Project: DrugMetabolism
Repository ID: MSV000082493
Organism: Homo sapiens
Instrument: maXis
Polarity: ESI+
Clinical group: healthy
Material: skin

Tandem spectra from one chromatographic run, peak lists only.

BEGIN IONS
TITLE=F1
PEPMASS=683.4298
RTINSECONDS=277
87.039 13
89.055 44
121.062 13
124.077 12
127.145 12
131.068 15
133.083 100
155.097 27
165.088 17
175.095 15
177.111 89
199.124 40
221.138 47
243.150 35
247.206 23
265.164 29
291.232 38
335.259 12
672.417 12
680.401 31
680.928 96
681.430 79
END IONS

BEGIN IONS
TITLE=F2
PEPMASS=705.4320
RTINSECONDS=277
89.054 5
133.082 9
155.096 2
177.110 7
199.123 3
221.137 4
243.151 2
247.207 2
265.164 3
291.231 4
365.136 84
366.140 18
367.138 2
702.411 3
702.943 12
703.445 11
705.422 100
END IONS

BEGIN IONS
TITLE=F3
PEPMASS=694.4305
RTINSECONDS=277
89.055 65
133.082 100
144.074 45
166.089 37
177.110 56
188.101 37
210.116 37
221.137 23
232.130 50
247.204 43
254.142 36
276.155 26
291.233 53
298.170 24
311.201 31
333.216 30
355.231 20
407.205 27
451.229 36
691.397 42
691.896 37
694.429 64
END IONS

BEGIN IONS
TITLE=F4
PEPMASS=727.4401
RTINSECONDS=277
87.039 2
89.055 4
121.061 1
133.083 6
144.074 1
155.097 1
166.091 1
175.096 1
177.111 5
199.124 2
221.140 3
243.152 2
247.204 2
265.161 1
291.232 5
495.258 1
694.437 1
716.444 1
724.427 4
724.955 13
725.456 10
727.434 100
END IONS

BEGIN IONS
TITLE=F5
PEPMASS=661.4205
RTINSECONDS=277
85.097 13
87.039 17
89.054 59
121.061 15
124.077 17
131.068 11
133.083 100
155.097 32
165.089 22
175.094 12
177.110 75
199.124 31
221.138 53
243.152 26
247.205 23
265.164 20
291.231 48
365.136 25
650.402 13
658.388 36
658.918 70
659.417 53
END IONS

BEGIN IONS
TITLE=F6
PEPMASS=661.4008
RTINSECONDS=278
87.039 2
89.055 4
121.061 1
124.078 1
133.083 8
155.097 2
165.089 1
175.093 1
177.110 6
199.124 3
221.137 4
243.150 3
247.206 2
265.164 2
291.231 4
365.135 1
650.403 2
650.908 2
658.386 4
658.914 10
659.416 8
661.395 100
END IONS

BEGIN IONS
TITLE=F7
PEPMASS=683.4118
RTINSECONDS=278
87.038 1
89.054 4
121.063 1
124.077 1
133.082 7
144.076 1
155.096 2
166.088 1
177.111 5
199.124 2
221.138 3
232.129 1
243.151 2
247.205 3
265.164 2
291.233 3
335.258 1
672.416 1
680.398 3
680.928 11
681.431 8
683.408 100
END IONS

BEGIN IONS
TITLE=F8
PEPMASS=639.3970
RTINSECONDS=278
85.095 14
87.039 20
89.055 48
102.063 11
121.061 23
133.083 100
146.092 14
155.097 40
165.090 20
175.094 11
177.110 82
199.124 31
221.138 42
243.150 26
247.205 23
265.164 18
291.231 37
628.391 20
628.894 19
636.374 51
636.900 78
637.405 56
END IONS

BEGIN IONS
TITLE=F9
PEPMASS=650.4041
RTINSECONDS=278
89.056 57
133.082 100
144.074 57
166.089 31
177.109 51
188.101 54
210.115 37
221.138 21
232.131 41
247.204 38
254.143 36
276.158 25
291.231 49
311.204 31
311.704 26
333.218 21
335.165 21
355.230 23
407.205 26
451.229 47
647.372 51
647.874 21
END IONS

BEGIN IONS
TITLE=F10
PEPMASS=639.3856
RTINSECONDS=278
87.039 1
89.054 5
121.062 1
133.083 7
144.073 1
146.091 1
155.097 2
165.089 2
177.110 6
188.103 1
199.124 2
221.137 3
243.152 1
247.205 2
265.161 1
291.232 2
606.378 1
628.391 2
636.373 3
636.901 7
637.402 5
639.382 100
END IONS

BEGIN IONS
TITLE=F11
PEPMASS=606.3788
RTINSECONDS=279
85.097 28
89.055 67
133.083 100
144.074 37
166.089 57
177.112 39
188.101 38
210.117 55
232.130 39
247.204 30
254.141 39
276.155 23
289.188 23
291.229 45
311.201 25
333.216 23
407.201 33
451.229 33
495.256 28
603.346 30
603.410 23
603.845 23
END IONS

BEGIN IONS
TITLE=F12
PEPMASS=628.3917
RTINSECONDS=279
85.095 19
87.039 24
89.055 62
133.082 100
144.072 28
165.087 20
166.088 32
177.110 69
188.100 27
210.116 38
221.138 23
232.128 42
247.206 23
254.144 36
291.232 50
303.228 19
407.203 22
451.229 31
565.319 18
625.355 60
625.858 20
628.396 34
END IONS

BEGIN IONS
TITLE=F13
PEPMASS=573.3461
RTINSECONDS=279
85.095 1
89.055 5
121.061 2
124.078 2
127.145 1
133.082 7
155.096 3
165.089 2
166.088 1
177.111 7
199.123 2
221.137 2
247.204 2
291.232 2
562.351 3
562.854 2
570.335 3
570.667 1
570.845 3
571.005 1
571.360 4
573.344 100
END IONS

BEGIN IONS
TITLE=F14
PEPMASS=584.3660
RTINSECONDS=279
85.096 22
89.055 76
121.060 15
133.083 100
144.073 31
166.088 37
177.109 72
188.101 28
210.117 30
221.139 18
232.128 22
247.206 25
254.144 22
289.189 22
291.232 44
311.202 34
407.207 34
451.232 20
495.256 23
581.332 85
581.828 25
582.333 49
END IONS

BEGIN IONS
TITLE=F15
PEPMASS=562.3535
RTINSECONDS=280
85.096 51
89.055 100
133.082 84
144.076 54
166.089 42
177.111 77
188.101 58
210.117 48
227.127 55
232.129 53
247.205 49
254.145 51
276.158 38
289.191 34
291.233 44
371.242 61
407.206 52
415.230 41
451.230 48
499.281 43
541.336 41
559.320 50
END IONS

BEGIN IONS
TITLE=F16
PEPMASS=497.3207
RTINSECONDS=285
85.095 4
89.055 9
99.111 2
113.129 2
127.145 1
133.083 11
155.100 3
169.192 1
177.110 7
188.101 1
199.128 1
213.217 1
221.137 1
232.131 1
301.273 1
327.198 4
486.830 2
494.306 3
494.814 3
495.309 3
495.387 7
497.320 100
END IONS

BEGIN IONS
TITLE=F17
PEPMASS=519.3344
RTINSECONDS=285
133.083 3
517.371 100
519.333 41
END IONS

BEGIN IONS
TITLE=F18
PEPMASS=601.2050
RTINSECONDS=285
102.061 1
121.061 1
133.082 5
157.101 1
166.089 1
177.111 2
221.143 1
233.079 5
243.164 1
297.199 1
327.197 1
365.140 2
381.095 10
382.091 2
479.166 3
539.411 1
564.369 1
583.446 2
597.396 2
598.397 2
599.380 2
601.204 100
END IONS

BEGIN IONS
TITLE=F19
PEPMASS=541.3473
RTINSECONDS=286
85.096 2
89.055 4
99.116 2
113.129 1
133.083 9
144.076 1
155.096 1
166.088 2
177.112 5
188.101 2
199.124 1
221.136 3
254.140 1
301.276 1
371.231 2
439.247 1
530.854 2
538.335 3
538.863 4
539.363 3
539.413 4
541.346 100
END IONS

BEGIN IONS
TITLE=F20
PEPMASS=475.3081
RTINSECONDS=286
133.084 3
177.110 2
473.345 100
475.307 43
END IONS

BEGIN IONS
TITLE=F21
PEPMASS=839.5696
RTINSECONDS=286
835.611 1
836.622 1
837.514 1
837.552 1
837.630 1
839.569 100
END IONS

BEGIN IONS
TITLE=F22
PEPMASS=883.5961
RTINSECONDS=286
879.641 2
880.631 1
881.586 1
883.596 100
END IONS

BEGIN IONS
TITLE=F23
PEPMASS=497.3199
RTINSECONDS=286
85.096 2
89.055 5
97.094 1
99.110 2
117.087 1
124.079 1
127.146 1
133.082 9
144.074 1
177.112 5
188.105 1
210.111 1
221.139 2
257.250 1
327.200 3
486.326 1
486.832 1
494.310 4
494.814 2
495.309 1
495.385 2
497.320 100
END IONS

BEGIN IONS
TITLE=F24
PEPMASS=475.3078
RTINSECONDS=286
133.083 3
177.111 3
473.346 100
475.307 52
END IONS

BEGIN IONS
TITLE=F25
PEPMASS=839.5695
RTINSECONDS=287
835.621 2
836.618 1
837.545 1
839.569 100
END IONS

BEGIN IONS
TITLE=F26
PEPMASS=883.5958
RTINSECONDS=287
879.644 1
880.643 1
883.594 100
END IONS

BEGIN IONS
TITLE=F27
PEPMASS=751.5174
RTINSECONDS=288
748.562 1
751.518 100
END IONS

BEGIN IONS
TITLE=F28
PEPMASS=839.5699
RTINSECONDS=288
835.615 2
836.622 1
839.570 100
END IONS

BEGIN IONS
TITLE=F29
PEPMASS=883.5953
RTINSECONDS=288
879.643 2
880.646 1
883.596 100
END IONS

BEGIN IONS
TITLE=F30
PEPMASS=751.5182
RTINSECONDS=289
751.517 100
END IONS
